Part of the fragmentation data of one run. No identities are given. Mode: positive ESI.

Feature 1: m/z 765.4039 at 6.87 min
strong (>30%): 765.403 325.271 645.446 375.227
medium (5-30%): 302.245 177.110 395.286 747.467 271.166 302.155 763.460 301.145 447.279 596.285 686.446 319.202 453.318 474.224 664.461 308.187 534.360 686.504 394.289 420.142 427.200 516.711 688.984 317.174

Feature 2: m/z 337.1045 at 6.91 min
strong (>30%): 337.104 193.125
medium (5-30%): 319.295 145.108 193.048 321.152 215.102

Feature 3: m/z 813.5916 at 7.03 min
strong (>30%): 157.122 215.165 175.133
medium (5-30%): 273.208 233.172 115.077 158.121 133.087 289.209 159.137 471.238 810.588 118.097 320.211 123.103 160.971 369.296 739.757 583.311 81.055 97.066 425.318 587.397 125.093 216.158 217.166 391.274 411.222

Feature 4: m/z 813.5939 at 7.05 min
strong (>30%): 157.123 471.238 233.178 744.483 215.165 813.592
medium (5-30%): 631.304 367.286 193.117 811.462 99.082 291.212 273.204 460.293 234.179 809.581 177.147 359.137 670.462 95.088 175.134 173.118 341.066 419.286 158.129 350.261 811.519 216.170

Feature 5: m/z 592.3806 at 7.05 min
strong (>30%): 592.374
medium (5-30%): 89.060 133.088 177.117 590.423 285.268 589.906 551.294 97.091 545.966 580.343 572.692 196.104 271.203 309.171 87.046 127.144 221.131 392.213 493.840 117.091 219.119 279.118 221.105 353.192 375.204 480.251 498.235

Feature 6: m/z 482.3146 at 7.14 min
strong (>30%): 482.316
medium (5-30%): 133.087 89.060 107.070 373.212 471.319 177.112 479.312 471.826 352.253 479.844
weak (<5%): 283.182 480.804 422.313 447.209 199.096 113.057 308.688 472.328 166.089 241.251 308.724 479.345 90.061 329.305 151.055 288.163 300.970

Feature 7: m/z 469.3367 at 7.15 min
strong (>30%): 391.338 177.114 133.086 89.060
medium (5-30%): 247.167 243.157 166.090 199.127 285.277 392.357 320.803 373.219 221.137 353.201 446.295 213.164 336.328 117.095 283.171 330.321 391.282 446.220 327.194 374.199 398.179 409.347 215.058 265.163

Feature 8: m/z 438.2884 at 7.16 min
strong (>30%): 438.288
medium (5-30%): 133.088 221.133 141.165 155.108 421.324 127.160 329.196 276.151 85.097 125.137 107.052 210.122 394.206 415.291 425.035 427.304 329.312 349.179 133.060 314.181 393.179 135.101 241.167 428.313
weak (<5%): 91.063 435.782

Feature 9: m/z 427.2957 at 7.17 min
strong (>30%): 89.061 133.087 177.113 333.188 377.212 347.310
medium (5-30%): 199.121 329.239 197.227 221.125 329.192 394.210 151.079 261.128 327.194 409.290 195.117 197.131 249.039 324.322 409.177 124.128 188.083 254.134 318.182 330.295 269.190 307.189

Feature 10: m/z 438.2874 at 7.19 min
strong (>30%): 438.287
medium (5-30%): 232.919 329.181 177.110 435.783 343.083 436.287 391.189 134.089 435.750 233.180 117.077 111.115 239.157 367.238 408.331 89.057 409.990 436.253 232.129 187.095 199.230 261.114 329.687 419.211 333.194 379.250 427.307

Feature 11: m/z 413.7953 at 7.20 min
strong (>30%): 133.084 99.115 127.147 262.123 210.112 111.115 131.071 349.171 307.174 89.058 213.120 245.141 175.098 243.196 377.224 394.205 289.164 166.094 395.270 398.237 249.284 263.201 314.208 187.024 85.102 177.112 233.068 283.157

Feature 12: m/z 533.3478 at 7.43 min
strong (>30%): 533.350
medium (5-30%): 125.099 215.064 523.366 531.356 151.094 173.157 449.967 89.058 251.061 470.719 263.127 362.038 508.790 101.058 261.122 467.329 435.361 531.011 162.910 177.163 232.061 83.090 530.869 165.083 207.022 514.366

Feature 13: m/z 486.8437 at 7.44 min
strong (>30%): 481.267 89.059 133.086 373.212 254.138 283.175 144.075 166.090 177.112 478.329 486.851 333.188 373.722 102.067
medium (5-30%): 169.194 157.129 210.122 353.203 374.219 484.270 277.152 413.330 458.320 127.153 199.125 355.208 451.320

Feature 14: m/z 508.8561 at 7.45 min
strong (>30%): 428.341 133.093 427.346 336.664 467.316 428.388 493.415 360.161 444.845 239.152 490.372 109.101 222.146 373.229 462.259 508.862 300.069 441.225 343.318 151.097 283.149 298.697 308.293 506.332 271.105 455.247 479.204 500.345

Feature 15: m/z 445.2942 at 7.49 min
strong (>30%): 445.298
medium (5-30%): 105.066 177.118 233.172 245.014 299.268 256.285 133.084 89.062 266.169 439.242 91.075 163.146 421.241 443.279 232.130 333.188 142.165 438.222 299.296 420.236 437.240

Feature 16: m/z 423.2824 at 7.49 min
strong (>30%): 423.280 173.156 117.094 115.112 405.355 233.173 133.085
medium (5-30%): 291.214 367.270 101.093 223.096 231.196 81.031 175.129 231.151 89.061 173.078 221.134 162.067 193.070 209.188 231.024 327.197 174.151 177.107 209.084 397.249

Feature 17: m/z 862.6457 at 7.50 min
strong (>30%): 862.645
medium (5-30%): 255.126 625.328 161.011 197.229 177.118 299.289 490.697 441.228 131.064 297.242 133.086 179.114 625.079 478.018 795.940 809.595 327.201 805.538 175.091 846.625 307.112 521.262 859.567 174.849 613.872 693.048 847.622

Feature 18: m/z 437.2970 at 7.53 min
strong (>30%): 437.298
medium (5-30%): 173.153 174.162 429.753 408.251 101.095 115.110 429.263
weak (<5%): 401.266 434.788 207.016 215.125 361.330 435.282 177.068 247.179 211.238 290.239 417.262 223.132 231.199 418.096 81.032 429.315

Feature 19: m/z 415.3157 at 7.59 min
strong (>30%): 233.176 175.133 115.113 173.153 117.091 115.076 291.216
medium (5-30%): 231.169 157.118 379.320 99.080 135.098 209.006 234.176 160.143 309.223 101.101 233.217 102.093 176.132 177.147 349.223 350.263 231.190 396.197 365.283 367.319 368.262

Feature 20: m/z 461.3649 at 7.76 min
strong (>30%): 115.112 173.154 117.089 231.195 214.154 81.031
medium (5-30%): 185.133 174.155 313.200 243.175 429.285 99.080 307.251 249.210 272.191 255.157 101.093 455.331 447.290 173.124 175.132 233.176 159.136 331.211 215.126 273.162 250.190 389.251

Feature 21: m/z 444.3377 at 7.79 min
strong (>30%): 117.091 175.132 115.113 233.173 173.153
medium (5-30%): 101.097 291.213 118.094 309.225 349.263 234.177 115.077 176.135 116.101 174.154 442.353 137.131
weak (<5%): 174.117 147.111 233.229 117.066 100.085 173.125 115.058 425.306 442.817 91.082 235.180

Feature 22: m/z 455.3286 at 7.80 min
strong (>30%): 173.153 117.091 115.111 175.133
medium (5-30%): 81.032 231.193 233.174 369.259 429.281 174.157 289.236 101.097 135.102 116.113 115.072 291.218 99.080 185.133 311.219 191.164 97.105 234.177 349.257 249.205 371.238 445.311
weak (<5%): 159.138 347.283

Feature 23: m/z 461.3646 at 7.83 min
strong (>30%): 115.113 173.154 81.032 174.154 231.195
medium (5-30%): 427.308 249.206 250.213 429.303 255.154 389.246 197.111 371.258 116.114 157.122 306.725 135.103 117.081 212.998 369.261 153.128 191.162 214.150 455.824 311.218 384.321 175.123 232.956

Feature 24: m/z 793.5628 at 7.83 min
strong (>30%): 793.564
medium (5-30%): 353.285 263.127 723.045 377.802 629.244 791.577 171.111 505.345 790.881 167.113 244.930 692.498 713.555 739.345 313.098 371.231 316.753 537.612 790.607 606.454 383.357 309.224 287.160 505.296 530.291 672.551 674.510

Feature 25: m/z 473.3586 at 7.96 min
strong (>30%): 117.091 115.112 175.132 173.153 233.176
medium (5-30%): 291.216 115.074 176.134 234.175 116.114 101.095 118.094 159.136
weak (<5%): 367.262 157.120 174.158 116.075 235.176 349.254 251.181 99.081 292.216 135.103 146.112 309.226 233.141 350.261 77.056

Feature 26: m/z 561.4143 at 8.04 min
strong (>30%): 157.121 175.133 117.091 99.081 233.173 349.252 158.121 291.217 115.075 159.133 101.101 215.162
medium (5-30%): 81.032 273.205 309.228 408.316 139.074 251.185 407.303 118.101 193.145 429.258 82.031 545.371 524.492 157.094 411.272 353.235

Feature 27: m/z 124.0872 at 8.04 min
strong (>30%): 124.089
medium (5-30%): 105.044

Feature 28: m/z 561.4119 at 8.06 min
strong (>30%): 157.122 99.082 175.133 331.242 117.089 291.221 233.176 215.165
medium (5-30%): 101.100 487.322 527.360 216.166 469.312 292.236 206.132 411.284 118.093 235.163 296.190 372.240 158.134 309.231 350.279 559.422 429.285 316.977 523.367 81.067

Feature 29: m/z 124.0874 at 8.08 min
strong (>30%): 124.087
medium (5-30%): 124.024

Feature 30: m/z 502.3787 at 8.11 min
strong (>30%): 117.091 175.133 115.111 173.153
medium (5-30%): 233.176 174.154 291.219 101.096 234.178 349.257 115.074 99.082 231.195 117.149 118.094 176.113 174.183 309.241 97.068 157.121 176.135
weak (<5%): 119.108 87.046 193.136 467.328 103.101 491.160 235.202

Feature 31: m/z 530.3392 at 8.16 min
strong (>30%): 530.340 115.113 173.153 247.043 209.036
medium (5-30%): 117.089 209.006 249.041 307.113 363.123 249.067 319.171 524.856 333.201 255.049 305.093 365.147 371.157 407.177 102.057 193.016 251.197 99.081 211.035 349.140 235.052 291.213 423.176

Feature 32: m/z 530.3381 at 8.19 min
strong (>30%): 530.342 173.154 115.112 189.005 321.174 127.148 289.232 249.060 175.068 311.107 291.230 96.993 175.133 117.096 247.049 463.205
medium (5-30%): 426.313 115.078 190.148 421.213 231.200 173.194 199.020 252.053 292.217 365.156 528.829 233.179

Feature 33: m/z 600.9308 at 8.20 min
strong (>30%): 157.121 215.163 372.248 117.093 233.179 371.233 175.140 524.373 234.192 264.182 387.239 116.084 206.132 505.301 177.118 267.204 351.744 427.189 597.430 115.074 273.168 81.070 99.081 235.168 287.150 591.817 543.836

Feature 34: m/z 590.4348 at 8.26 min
strong (>30%): 157.122 233.175 175.132 99.081 117.091 255.161 215.167 553.880
medium (5-30%): 291.218 331.251 469.324 177.121 487.325 81.029 273.204 322.234 206.143 235.186 553.345 98.964 139.046 159.139 235.161 371.242 483.353 115.063 116.073 135.117

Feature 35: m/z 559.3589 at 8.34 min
strong (>30%): 559.360 173.153 115.114 231.192 117.091 249.043
medium (5-30%): 481.219 307.104 247.052 291.219 423.329 163.951 193.032 291.247 173.132 189.008 347.134 464.351 557.821 116.114 208.023 235.117 101.098 191.025 289.284 290.121 463.351 556.425

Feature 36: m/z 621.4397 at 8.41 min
strong (>30%): 157.122 117.091 215.169 291.218 175.134 115.077 235.160
medium (5-30%): 81.030 553.384 118.094 233.174 99.081 349.254 469.312 206.137 596.894 546.858 275.222 603.401 185.134 340.246 264.183 465.401 371.237 190.068 349.168 604.386 322.216

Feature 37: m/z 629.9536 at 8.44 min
strong (>30%): 157.121 629.961 81.073 235.120 621.451 505.332 264.139 599.871 175.194 206.141 101.097 296.865 563.390 186.130 582.383 115.078 313.201 628.436 99.080 233.081 175.134 184.879 193.145 541.275 215.146 293.215 371.229 411.267

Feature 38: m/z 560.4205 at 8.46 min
strong (>30%): 117.091 175.133 173.153 115.112 233.175
medium (5-30%): 291.219 231.197 118.095 174.158 115.076 159.136 157.124 135.102 101.096 102.098 176.137 407.297 425.312 367.268
weak (<5%): 251.188 99.083 173.121 177.138 292.225 408.310 465.349 75.049 349.261

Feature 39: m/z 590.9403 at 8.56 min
strong (>30%): 115.112 173.155 589.383 588.388 117.090 588.882 233.168
medium (5-30%): 249.062 588.548 262.078 117.075 571.920 86.959 175.134 587.899 210.030 189.150 235.112 175.067 187.996 191.025 367.148 385.259 175.102 215.155 423.218 571.406 217.099

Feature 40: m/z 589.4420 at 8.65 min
strong (>30%): 117.092 115.113 175.134 173.154
medium (5-30%): 233.175 291.218 115.076 101.097 231.196 176.138 349.260 116.117 118.096 135.102
weak (<5%): 407.301 174.158 159.138 234.179 367.271 251.188 97.100 309.227 465.343 523.385 116.077 483.354 87.045 99.082

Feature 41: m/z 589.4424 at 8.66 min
strong (>30%): 117.091 115.112 173.154 175.133
medium (5-30%): 233.176 115.076 291.217 231.195 118.095 101.097 176.136 99.080 349.261 116.116 234.177 407.303
weak (<5%): 135.102 174.154 231.161 292.218 159.139 408.301 157.124 289.239 367.271 173.128 465.342 350.257

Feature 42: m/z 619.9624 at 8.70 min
strong (>30%): 173.154 617.403 117.091 233.172 115.111 618.411 175.131 617.904
medium (5-30%): 307.108 249.065 262.075 209.029 291.214 191.021 193.013 305.082 174.159 522.268 247.047 101.097 217.177 232.190 115.076 367.266 118.098 176.144 281.047 292.169

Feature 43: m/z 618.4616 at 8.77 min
strong (>30%): 117.092 173.153 175.133 115.112 233.175
medium (5-30%): 291.218 176.135 349.262 101.097 231.195 289.231 231.162 407.296 350.261 157.106 99.079 173.116 247.057 118.095 115.090 203.089 465.336 233.120 159.138 292.216 235.114 481.227 236.008

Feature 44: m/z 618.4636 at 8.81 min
strong (>30%): 117.091 173.154 175.133 115.112 233.174
medium (5-30%): 101.097 291.218 231.194 118.096 349.257 115.076 176.136 174.155 99.080 234.178 159.137 116.115 251.186
weak (<5%): 523.388 157.123 173.122 407.300 367.268 175.162 87.046 231.159 350.263 309.227

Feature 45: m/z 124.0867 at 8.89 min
strong (>30%): 124.086
medium (5-30%): 123.091

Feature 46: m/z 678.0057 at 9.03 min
strong (>30%): 173.152 115.111 117.091 175.131 675.948 233.174 676.437 675.437 247.049
medium (5-30%): 173.117 116.115 251.184 174.154 231.195 249.060 232.196 291.220 347.132 265.039 667.474 191.168 666.947 349.262 351.161 204.021 252.169 305.081 159.136

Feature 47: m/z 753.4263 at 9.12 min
strong (>30%): 669.460 670.473
medium (5-30%): 670.981 669.961 125.084 698.489 699.498 115.115 690.987 191.099 680.485 751.004 668.672 599.451 151.143 383.871 699.031 127.040 140.086 749.543 477.974 671.470 728.462 191.898 311.229 658.397 671.399 750.350

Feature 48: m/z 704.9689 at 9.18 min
strong (>30%): 173.154 117.091 175.133
medium (5-30%): 247.043 233.176 97.101 701.486 704.975 191.016 234.170 115.110 250.061 101.096 299.182 349.256 135.110 273.131 231.137 232.172 115.075 209.013 235.105 408.296 696.979 191.148 249.057 262.072 338.228

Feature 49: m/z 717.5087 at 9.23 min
strong (>30%): 115.112 173.154
medium (5-30%): 231.198 117.092 175.137 101.095 232.196 174.155 704.967 687.985 272.708 705.471 289.237 543.389 159.137 118.092 301.736 215.150 102.105 545.364 81.029 175.100 307.084 531.689 576.352 234.179 486.352 688.274

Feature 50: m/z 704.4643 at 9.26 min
strong (>30%): 700.493 117.092 700.986 175.131 701.492 307.105 701.541 699.990
medium (5-30%): 158.124 233.170 115.112 701.999 281.180 115.076 515.897 347.280 217.101 289.232 625.731 699.511 116.120 700.796 101.095 173.204 217.148 537.232 701.841 199.129

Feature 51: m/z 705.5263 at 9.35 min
strong (>30%): 117.092 115.113 173.154 175.133 233.175
medium (5-30%): 231.197 349.259 291.215 115.075 176.136 101.097 116.116 407.299 174.155 234.180 99.081 118.096 465.340 292.218 367.268 581.426 117.115 289.234 191.167 135.102 425.308 347.283 483.351

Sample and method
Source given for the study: Homo sapiens
Mass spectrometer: maXis
Preparation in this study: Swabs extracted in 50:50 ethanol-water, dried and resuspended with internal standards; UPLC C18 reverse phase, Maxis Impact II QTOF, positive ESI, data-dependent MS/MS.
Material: shirt swab
Method: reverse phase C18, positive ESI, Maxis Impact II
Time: Week 8
Title: Lululemon clothes study
MassIVE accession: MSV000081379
